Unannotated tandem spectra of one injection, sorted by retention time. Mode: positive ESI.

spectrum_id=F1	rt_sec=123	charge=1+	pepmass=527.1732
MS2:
527.1725; 100%
465.1726; 28%
329.0836; 22%
467.1508; 14%
383.1294; 9%
221.0777; 6%
220.0703; 5%
185.0415; 4%
181.0493; 4%
267.0831; 3%
509.1620; 3%
425.1419; 3%
283.1516; 3%
311.0736; 1%
267.1565; 1%
$$$$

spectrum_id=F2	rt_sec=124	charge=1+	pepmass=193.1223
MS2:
147.1166; 100%
105.0701; 71%
175.1116; 51%
193.1220; 43%
107.0857; 38%
133.1009; 38%
161.0596; 38%
119.0855; 34%
157.1007; 31%
133.0647; 24%
169.9737; 24%
119.0492; 20%
135.0803; 19%
147.0801; 15%
149.0231; 13%
175.0748; 12%
141.9789; 12%
118.9629; 11%
$$$$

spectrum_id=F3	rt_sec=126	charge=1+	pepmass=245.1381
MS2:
125.0961; 100%
189.1118; 69%
245.1377; 38%
227.1273; 28%
171.1013; 20%
107.0858; 19%
135.0803; 11%
153.0906; 9%
143.1063; 6%
109.1013; 5%
121.1010; 5%
105.0337; 4%
163.1116; 4%
$$$$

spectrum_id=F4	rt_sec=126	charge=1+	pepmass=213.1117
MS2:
167.0701; 100%
163.0751; 35%
213.1118; 33%
107.0494; 32%
195.1022; 28%
135.0804; 20%
149.0961; 11%
107.0856; 10%
121.1013; 10%
137.0962; 9%
111.0807; 8%
135.1168; 8%
125.0960; 8%
153.0913; 7%
167.1065; 7%
177.0900; 7%
155.1061; 7%
177.1277; 7%
$$$$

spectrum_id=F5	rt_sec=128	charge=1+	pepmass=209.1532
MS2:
123.0804; 100%
151.1115; 75%
133.1010; 61%
209.1534; 47%
177.0544; 37%
125.0961; 37%
191.1429; 31%
173.1322; 31%
109.0650; 31%
107.0856; 28%
153.0909; 28%
109.1013; 27%
121.1012; 26%
121.0649; 25%
131.0854; 25%
149.1323; 24%
163.1114; 22%
105.0701; 22%
$$$$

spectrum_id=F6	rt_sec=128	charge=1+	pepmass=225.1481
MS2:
207.1377; 100%
149.0959; 52%
123.0805; 44%
121.1012; 29%
107.0857; 27%
111.0805; 26%
119.0855; 25%
189.1271; 24%
137.0960; 23%
125.0960; 23%
165.1271; 21%
161.0959; 21%
179.1061; 20%
109.0649; 20%
161.1322; 19%
147.1167; 18%
167.1064; 18%
207.1026; 16%
$$$$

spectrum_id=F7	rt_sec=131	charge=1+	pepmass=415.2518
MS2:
133.0857; 100%
177.1117; 12%
259.0852; 6%
179.0669; 5%
284.2037; 4%
$$$$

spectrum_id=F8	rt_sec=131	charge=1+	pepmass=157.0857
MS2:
111.0806; 100%
157.0836; 35%
121.0648; 23%
139.0752; 21%
139.1113; 7%
$$$$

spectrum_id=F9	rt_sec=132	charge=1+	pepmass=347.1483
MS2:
175.0752; 100%
167.0700; 92%
181.0856; 84%
147.0438; 48%
149.0594; 38%
137.0596; 37%
301.1066; 36%
123.0441; 21%
121.0649; 17%
299.0909; 17%
153.0545; 16%
180.0777; 16%
271.0963; 16%
269.0788; 16%
147.0804; 15%
157.0647; 15%
129.0700; 15%
107.0495; 13%
$$$$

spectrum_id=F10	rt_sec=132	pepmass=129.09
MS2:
111.0806; 100%
129.0911; 53%
101.0602; 21%
111.0446; 7%
111.1167; 4%
$$$$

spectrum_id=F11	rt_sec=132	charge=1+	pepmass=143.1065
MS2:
125.0961; 100%
107.0857; 46%
120.0236; 25%
143.1065; 18%
101.0964; 12%
105.0700; 3%
$$$$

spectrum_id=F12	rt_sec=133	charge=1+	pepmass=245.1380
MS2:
125.0962; 100%
189.1120; 69%
245.1380; 43%
227.1275; 27%
171.1013; 20%
107.0859; 17%
153.0908; 10%
135.0805; 9%
105.0338; 8%
221.9938; 7%
121.1014; 7%
143.1066; 5%
109.1013; 5%
199.0446; 5%
163.1117; 4%
$$$$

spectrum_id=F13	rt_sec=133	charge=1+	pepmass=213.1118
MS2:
213.1118; 100%
157.0858; 22%
175.0965; 21%
111.0806; 18%
121.1012; 16%
149.0961; 12%
167.1061; 11%
195.1013; 10%
167.0703; 8%
107.0858; 8%
131.0855; 8%
139.0754; 6%
177.0903; 5%
121.0652; 5%
137.0957; 4%
125.0961; 4%
177.1274; 4%
135.0802; 3%
$$$$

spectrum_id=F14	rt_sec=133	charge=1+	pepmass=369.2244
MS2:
369.2245; 100%
351.2138; 12%
351.1759; 4%
$$$$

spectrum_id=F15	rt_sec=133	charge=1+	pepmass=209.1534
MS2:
123.0805; 100%
151.1115; 74%
133.1011; 39%
209.1531; 26%
125.0962; 25%
107.0857; 23%
121.1012; 21%
135.0803; 19%
109.1013; 19%
173.1323; 19%
177.0542; 17%
153.0908; 17%
109.0650; 17%
191.1426; 17%
149.0594; 17%
149.1324; 16%
149.0959; 15%
163.1117; 14%
$$$$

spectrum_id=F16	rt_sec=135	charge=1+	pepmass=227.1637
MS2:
123.0805; 100%
109.1014; 78%
151.1115; 78%
209.1533; 51%
133.1011; 34%
127.1117; 32%
191.1426; 32%
125.0961; 31%
173.1322; 27%
121.0285; 25%
107.0857; 23%
121.1012; 22%
149.1323; 20%
135.0804; 18%
165.0545; 15%
119.0856; 15%
189.1118; 13%
209.1184; 11%
$$$$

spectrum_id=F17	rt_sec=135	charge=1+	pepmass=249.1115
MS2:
249.1113; 100%
159.0802; 21%
187.0752; 19%
213.1114; 13%
161.0959; 12%
189.0906; 12%
175.0965; 11%
131.0854; 10%
204.0779; 10%
231.1017; 10%
111.0806; 9%
157.0854; 7%
121.1013; 6%
157.0648; 6%
149.0959; 6%
167.1062; 5%
129.0699; 5%
171.0806; 4%
$$$$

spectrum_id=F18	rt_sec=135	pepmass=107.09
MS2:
105.0701; 100%
105.0452; 7%
$$$$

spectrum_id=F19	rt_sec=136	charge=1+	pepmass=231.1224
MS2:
175.0963; 100%
157.0859; 77%
111.0806; 73%
121.1013; 64%
213.1117; 63%
231.1222; 52%
167.1061; 42%
149.0962; 36%
107.0856; 20%
139.0752; 20%
149.0120; 19%
131.0855; 16%
139.1117; 15%
129.0909; 15%
195.1012; 14%
125.0961; 12%
131.0014; 11%
121.0652; 11%
$$$$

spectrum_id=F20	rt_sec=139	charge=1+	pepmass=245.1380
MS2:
125.0962; 100%
189.1120; 64%
245.1380; 43%
227.1276; 28%
171.1013; 21%
107.0858; 20%
135.0803; 9%
121.1014; 8%
153.0910; 8%
227.0587; 7%
199.0442; 6%
163.1117; 5%
143.1066; 5%
109.1014; 5%
116.9664; 3%
139.1113; 3%
$$$$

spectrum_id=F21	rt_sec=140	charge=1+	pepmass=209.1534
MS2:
123.0805; 100%
151.1116; 96%
133.1011; 45%
209.1534; 39%
109.0650; 32%
177.0544; 28%
173.1323; 28%
149.0959; 28%
149.0596; 27%
109.1014; 27%
107.0857; 26%
191.1427; 26%
125.0960; 25%
121.1013; 24%
149.1325; 24%
191.1064; 24%
163.1116; 23%
153.0909; 21%
$$$$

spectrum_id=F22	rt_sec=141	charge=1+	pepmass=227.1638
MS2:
109.1014; 100%
151.1116; 80%
123.0805; 68%
125.0961; 47%
209.1535; 43%
127.1117; 33%
133.1011; 32%
165.0546; 30%
191.1428; 29%
173.1323; 23%
121.1012; 22%
149.1324; 21%
107.0858; 21%
121.0285; 16%
119.0857; 13%
135.0804; 13%
127.0753; 12%
169.1222; 12%
$$$$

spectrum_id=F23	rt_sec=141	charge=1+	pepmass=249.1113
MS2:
249.1115; 100%
187.0752; 21%
159.0802; 21%
189.0908; 11%
161.0958; 11%
231.1012; 10%
204.0780; 10%
131.0855; 9%
129.0698; 6%
157.0645; 5%
171.0801; 4%
227.1033; 4%
221.1170; 4%
199.0749; 3%
143.0852; 3%
216.0784; 3%
173.0595; 2%
219.1007; 2%
$$$$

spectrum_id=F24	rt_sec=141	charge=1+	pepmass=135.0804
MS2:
107.0858; 100%
135.0803; 98%
107.0494; 18%
117.0700; 17%
105.0703; 10%
109.0650; 5%
115.0545; 3%
$$$$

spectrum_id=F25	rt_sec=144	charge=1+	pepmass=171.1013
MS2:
125.0961; 100%
107.0857; 62%
135.0804; 11%
111.0806; 7%
101.0963; 7%
153.0905; 6%
$$$$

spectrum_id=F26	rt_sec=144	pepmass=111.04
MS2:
111.0806; 100%
111.0443; 41%
$$$$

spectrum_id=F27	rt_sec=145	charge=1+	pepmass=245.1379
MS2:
125.0961; 100%
189.1119; 58%
245.1379; 41%
227.1274; 28%
171.1014; 23%
107.0858; 18%
135.0805; 9%
227.0587; 7%
153.0908; 7%
121.1013; 7%
143.1063; 5%
109.1014; 5%
163.1112; 4%
139.1118; 4%
199.0443; 3%
$$$$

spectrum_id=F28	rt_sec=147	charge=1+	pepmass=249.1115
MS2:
249.1117; 100%
159.0803; 29%
187.0751; 27%
189.0908; 12%
204.0782; 12%
231.1014; 12%
131.0855; 10%
161.0961; 10%
129.0698; 7%
171.0800; 5%
157.0647; 5%
199.0744; 4%
221.1173; 4%
173.0594; 4%
105.0340; 4%
216.0768; 3%
145.0648; 3%
219.1015; 3%
$$$$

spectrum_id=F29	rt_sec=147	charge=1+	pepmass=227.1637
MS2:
109.1014; 100%
151.1116; 75%
123.0805; 45%
209.1535; 40%
125.0961; 33%
127.1118; 28%
191.1428; 23%
133.1012; 21%
121.1013; 19%
149.1324; 18%
173.1324; 17%
107.0858; 16%
169.1220; 12%
167.1429; 10%
127.0756; 10%
135.0804; 9%
153.0908; 9%
123.1169; 9%
$$$$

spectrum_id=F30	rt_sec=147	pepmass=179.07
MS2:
147.0439; 100%
105.0338; 81%
179.0704; 80%
161.0596; 62%
119.0492; 29%
133.1010; 22%
133.0648; 19%
105.0701; 17%
161.0958; 12%
119.0857; 11%
137.0958; 10%
151.1113; 7%
151.0760; 6%
109.0653; 6%
137.0602; 4%
109.1016; 4%
116.9641; 4%
146.0364; 4%
$$$$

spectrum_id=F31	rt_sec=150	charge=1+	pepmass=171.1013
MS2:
125.0961; 100%
107.0858; 63%
135.0802; 11%
111.0806; 8%
101.0963; 6%
117.0697; 5%
153.0911; 4%
$$$$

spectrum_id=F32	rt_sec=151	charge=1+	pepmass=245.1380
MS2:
125.0961; 100%
189.1119; 60%
245.1379; 38%
227.1274; 28%
171.1013; 22%
107.0858; 18%
135.0803; 9%
153.0907; 7%
143.1064; 6%
227.0587; 5%
109.1013; 4%
199.0439; 4%
121.1012; 4%
111.0806; 3%
$$$$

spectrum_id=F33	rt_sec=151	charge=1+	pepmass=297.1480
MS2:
237.0906; 100%
279.1372; 74%
261.1270; 55%
211.0750; 36%
223.0753; 32%
133.0647; 27%
223.1107; 23%
251.1061; 17%
251.1425; 12%
199.0752; 12%
107.0494; 11%
233.0960; 10%
225.0910; 10%
219.0805; 8%
221.0959; 7%
131.0489; 6%
239.1063; 6%
250.0979; 6%
$$$$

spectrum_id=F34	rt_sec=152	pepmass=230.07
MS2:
105.0338; 100%
197.0118; 37%
163.0275; 29%
149.0596; 16%
215.0223; 13%
207.0537; 11%
179.0014; 7%
181.0382; 6%
145.0170; 5%
119.0018; 3%
110.1047; 3%
$$$$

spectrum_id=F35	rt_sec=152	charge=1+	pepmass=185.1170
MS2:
139.1116; 100%
121.1013; 47%
185.1170; 42%
149.0960; 32%
125.0961; 27%
107.0858; 26%
167.1067; 18%
131.0854; 12%
105.0702; 7%
109.0650; 5%
153.0547; 5%
109.1016; 4%
111.0806; 3%
$$$$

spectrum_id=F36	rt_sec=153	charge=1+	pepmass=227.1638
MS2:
109.1014; 100%
151.1115; 47%
123.0804; 35%
127.1116; 31%
209.1532; 26%
125.0961; 25%
133.1009; 16%
191.1427; 15%
173.1323; 15%
149.1323; 14%
121.1012; 10%
107.0857; 9%
167.1428; 9%
169.1219; 8%
119.0854; 7%
127.0752; 6%
135.0799; 6%
123.1168; 5%
$$$$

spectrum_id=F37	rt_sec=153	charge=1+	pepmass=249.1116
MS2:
249.1116; 100%
159.0801; 26%
187.0750; 26%
189.0907; 15%
204.0778; 13%
231.1010; 11%
131.0854; 10%
161.0958; 9%
129.0699; 7%
157.0645; 6%
171.0800; 6%
221.1165; 5%
216.0779; 4%
199.0748; 4%
173.0595; 3%
143.0851; 3%
145.0644; 3%
219.1014; 3%
$$$$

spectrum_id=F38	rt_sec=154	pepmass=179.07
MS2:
105.0337; 100%
147.0439; 58%
179.0704; 57%
161.0595; 37%
133.1011; 22%
119.0492; 20%
161.0958; 13%
119.0855; 12%
116.9633; 12%
105.0701; 12%
133.0647; 11%
151.1119; 8%
134.9735; 7%
121.0651; 5%
109.1017; 5%
137.0963; 5%
176.9846; 4%
109.0651; 4%
$$$$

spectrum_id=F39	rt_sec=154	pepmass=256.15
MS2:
105.0338; 100%
245.0693; 53%
163.0276; 50%
143.0358; 43%
149.0596; 20%
227.0591; 20%
106.0371; 13%
181.0380; 10%
145.0168; 7%
221.1166; 4%
152.0412; 4%
197.0123; 4%
133.0287; 4%
237.0632; 4%
171.0491; 3%
125.0960; 3%
$$$$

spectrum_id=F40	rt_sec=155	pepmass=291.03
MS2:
247.0076; 100%
273.0231; 51%
291.0338; 50%
220.9921; 40%
105.0337; 28%
261.0235; 10%
116.9662; 6%
268.0536; 6%
149.0596; 5%
202.9804; 4%
210.1568; 3%
$$$$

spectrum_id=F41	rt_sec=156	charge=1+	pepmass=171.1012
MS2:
125.0961; 100%
107.0858; 65%
135.0804; 10%
111.0806; 10%
101.0964; 7%
153.0911; 4%
117.0701; 3%
171.1006; 3%
$$$$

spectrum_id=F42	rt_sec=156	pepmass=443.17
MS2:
233.0780; 100%
273.0231; 45%
291.0338; 45%
149.0596; 39%
247.0077; 11%
105.0337; 9%
187.0079; 6%
339.0898; 4%
$$$$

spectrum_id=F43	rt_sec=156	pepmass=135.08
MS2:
135.0804; 100%
107.0858; 77%
117.0700; 14%
107.0492; 12%
105.0702; 9%
124.0464; 8%
109.1015; 5%
115.0546; 5%
119.0858; 3%
109.0651; 3%
$$$$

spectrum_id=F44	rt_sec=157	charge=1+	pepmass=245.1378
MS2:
125.0961; 100%
189.1119; 55%
245.1378; 39%
227.1273; 28%
171.1013; 25%
107.0858; 18%
135.0805; 8%
153.0909; 7%
143.1065; 6%
109.1014; 4%
227.0587; 4%
121.1009; 3%
$$$$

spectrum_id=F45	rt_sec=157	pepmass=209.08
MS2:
177.0543; 100%
191.0699; 58%
209.0805; 54%
149.0595; 49%
145.0282; 34%
121.0648; 32%
103.0545; 18%
123.0804; 18%
131.0490; 17%
151.1115; 16%
163.1113; 16%
181.0856; 16%
191.1062; 15%
145.1010; 14%
133.1010; 14%
153.0543; 13%
109.0650; 11%
121.1011; 10%
$$$$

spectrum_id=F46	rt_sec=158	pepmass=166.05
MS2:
105.0338; 100%
163.0275; 59%
145.0170; 12%
119.0018; 12%
142.9783; 9%
142.9665; 9%
100.9912; 8%
106.0371; 6%
161.0116; 5%
139.9820; 4%
141.9783; 3%
$$$$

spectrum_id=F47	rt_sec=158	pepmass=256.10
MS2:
105.0337; 100%
163.0275; 56%
143.0358; 51%
245.0690; 49%
149.0597; 22%
227.0585; 16%
152.0409; 15%
106.0370; 12%
145.0166; 9%
181.0380; 9%
197.0119; 9%
171.0489; 7%
237.0642; 6%
221.1167; 6%
101.0601; 5%
238.1432; 5%
$$$$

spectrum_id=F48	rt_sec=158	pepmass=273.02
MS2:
247.0076; 100%
220.9922; 67%
105.0337; 49%
273.0233; 22%
261.0233; 14%
116.9663; 9%
202.9812; 6%
245.0695; 5%
229.0451; 5%
204.9978; 4%
219.0129; 4%
105.0700; 3%
$$$$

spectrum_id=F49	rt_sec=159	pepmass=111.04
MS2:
104.3962; 100%
100.4898; 97%
$$$$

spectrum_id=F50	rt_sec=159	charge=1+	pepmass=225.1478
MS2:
207.1377; 100%
137.0959; 20%
149.0959; 12%
189.1272; 11%
225.1462; 11%
165.1272; 6%
127.0752; 5%
147.1164; 4%
119.0855; 4%
109.0650; 3%
135.0802; 3%
107.0858; 3%
$$$$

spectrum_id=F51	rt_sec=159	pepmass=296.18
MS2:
133.0859; 100%
102.0679; 39%
268.0570; 33%
198.0148; 31%
197.0116; 27%
105.0337; 26%
124.0809; 15%
216.0256; 14%
215.0221; 12%
177.1120; 11%
180.0049; 10%
226.1446; 6%
210.1208; 5%
181.0492; 4%
267.0514; 4%
278.0566; 4%
209.1169; 3%
286.0674; 3%
$$$$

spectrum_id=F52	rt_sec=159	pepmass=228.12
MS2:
149.0595; 100%
126.0994; 33%
105.0337; 27%
190.1153; 22%
125.0961; 17%
189.1120; 9%
108.0891; 7%
172.1048; 6%
110.1046; 5%
136.0839; 5%
154.0946; 4%
107.0859; 4%
$$$$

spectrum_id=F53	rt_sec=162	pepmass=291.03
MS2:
247.0077; 100%
291.0338; 51%
273.0232; 49%
220.9921; 38%
105.0337; 26%
261.0233; 10%
268.0539; 9%
263.1161; 6%
250.0423; 4%
116.9663; 4%
202.9809; 4%
219.0895; 4%
149.0598; 4%
$$$$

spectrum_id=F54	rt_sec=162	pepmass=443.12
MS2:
291.0337; 100%
273.0231; 99%
233.0780; 97%
149.0596; 75%
247.0077; 26%
105.0337; 19%
187.0078; 13%
339.0913; 9%
295.1011; 6%
303.0683; 6%
220.9925; 5%
$$$$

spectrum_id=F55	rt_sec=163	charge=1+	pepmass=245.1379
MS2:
125.0962; 100%
189.1118; 47%
245.1376; 45%
227.1274; 31%
227.0588; 31%
171.1014; 27%
121.1007; 17%
107.0859; 16%
163.1115; 16%
139.1116; 12%
109.1017; 6%
135.0806; 5%
135.1169; 5%
143.1065; 5%
145.1010; 4%
153.0906; 4%
181.1219; 3%
119.0858; 3%
$$$$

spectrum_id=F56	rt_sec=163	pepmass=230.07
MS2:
105.0338; 100%
197.0119; 34%
163.0276; 29%
149.0596; 19%
207.0537; 14%
215.0226; 13%
179.0013; 10%
181.0385; 6%
110.1047; 6%
145.0172; 5%
119.0017; 3%
$$$$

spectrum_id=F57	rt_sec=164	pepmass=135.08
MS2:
135.0804; 100%
107.0858; 35%
117.0700; 15%
105.0701; 5%
107.0494; 5%
115.0544; 3%
109.0653; 2%
$$$$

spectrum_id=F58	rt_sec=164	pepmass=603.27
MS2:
415.1632; 100%
245.0692; 78%
263.0798; 50%
227.0581; 9%
$$$$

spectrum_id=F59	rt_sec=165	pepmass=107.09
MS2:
105.0702; 100%
105.0451; 11%
$$$$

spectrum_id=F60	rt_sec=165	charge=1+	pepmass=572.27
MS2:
167.0701; 100%
193.0858; 35%
163.0751; 26%
181.0857; 11%
355.1534; 10%
233.1168; 6%
161.0595; 6%
237.1117; 5%
323.1272; 5%
179.0700; 5%
177.0908; 5%
151.0752; 4%
387.1790; 3%
131.0490; 3%
187.0751; 3%
$$$$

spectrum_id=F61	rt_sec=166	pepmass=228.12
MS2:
149.0596; 100%
105.0338; 29%
$$$$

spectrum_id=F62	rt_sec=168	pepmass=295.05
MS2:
197.0119; 100%
267.0536; 55%
215.0224; 32%
179.0014; 21%
285.0642; 16%
295.0479; 6%
135.0805; 5%
107.0857; 5%
159.1168; 5%
153.0910; 5%
109.0651; 4%
125.0598; 4%
209.1168; 4%
125.0962; 4%
249.0425; 4%
123.0804; 4%
137.0960; 3%
$$$$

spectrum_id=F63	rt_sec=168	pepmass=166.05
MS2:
105.0338; 100%
163.0276; 58%
145.0171; 15%
119.0017; 11%
100.9913; 9%
106.0371; 7%
142.9787; 4%
142.9667; 4%
$$$$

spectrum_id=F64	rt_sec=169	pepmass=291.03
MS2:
247.0077; 100%
291.0338; 49%
273.0232; 49%
220.9921; 39%
105.0337; 26%
261.0233; 10%
116.9664; 5%
202.9810; 4%
149.0597; 3%
$$$$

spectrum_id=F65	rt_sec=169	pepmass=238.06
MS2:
105.0338; 100%
149.0596; 58%
212.9842; 18%
150.9840; 17%
220.9891; 9%
182.9737; 5%
194.9736; 4%
200.9841; 3%
106.0370; 3%
$$$$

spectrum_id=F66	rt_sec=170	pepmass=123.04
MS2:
105.0338; 100%
105.0442; 13%
$$$$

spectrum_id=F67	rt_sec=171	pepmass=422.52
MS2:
229.0744; 100%
230.0779; 72%
247.0839; 37%
248.0883; 33%
208.0724; 23%
149.0598; 22%
105.0337; 21%
181.0496; 12%
167.0699; 10%
197.0439; 8%
267.0515; 7%
211.0634; 7%
150.0632; 6%
107.0495; 5%
$$$$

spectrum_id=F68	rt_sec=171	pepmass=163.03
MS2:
139.9821; 100%
116.9663; 29%
163.0275; 16%
119.0017; 12%
105.0338; 11%
100.9913; 8%
145.0171; 3%
$$$$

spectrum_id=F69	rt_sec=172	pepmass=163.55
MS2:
139.9820; 100%
116.9663; 30%
140.9819; 27%
105.0338; 18%
117.9661; 6%
119.0017; 6%
100.9912; 4%
131.0491; 3%
$$$$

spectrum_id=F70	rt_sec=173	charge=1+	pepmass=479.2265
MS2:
107.0495; 100%
187.1115; 25%
133.0648; 24%
149.0597; 14%
173.0596; 13%
131.0491; 12%
147.0801; 11%
157.0646; 9%
161.0960; 7%
211.1109; 7%
145.0645; 7%
199.0752; 6%
269.1017; 6%
171.0803; 5%
185.0963; 4%
215.0703; 3%
203.0706; 3%
233.0810; 3%
$$$$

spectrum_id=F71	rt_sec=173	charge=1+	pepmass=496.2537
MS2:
107.0494; 100%
187.1115; 30%
133.0648; 21%
147.0802; 10%
281.1533; 10%
161.0958; 5%
496.2556; 4%
$$$$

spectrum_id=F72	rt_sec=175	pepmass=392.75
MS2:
149.0233; 100%
133.0859; 68%
150.0266; 50%
102.0678; 27%
124.0808; 12%
177.1122; 12%
167.0337; 5%
146.0938; 4%
168.0370; 3%
$$$$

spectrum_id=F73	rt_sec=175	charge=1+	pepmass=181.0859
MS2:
105.0338; 100%
123.0441; 38%
181.0851; 8%
163.0752; 7%
135.0803; 6%
121.1012; 6%
139.9819; 4%
135.1165; 4%
163.1116; 4%
171.0647; 4%
121.0650; 3%
$$$$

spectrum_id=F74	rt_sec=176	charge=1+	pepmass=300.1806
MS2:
265.1430; 100%
223.1326; 67%
247.1324; 48%
205.1220; 25%
183.1018; 19%
107.0495; 14%
283.1536; 13%
137.0962; 13%
101.0601; 10%
165.0908; 9%
108.0527; 8%
129.0549; 7%
229.1209; 6%
187.1109; 6%
167.1069; 5%
189.0910; 5%
219.1374; 3%
$$$$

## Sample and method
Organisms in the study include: Homo sapiens, Felis catus
Mass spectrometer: qExactive
Extract: 70% methanol swab extract
Method: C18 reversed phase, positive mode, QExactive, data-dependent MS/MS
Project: Fermentation Festival Samples GNPS
Repository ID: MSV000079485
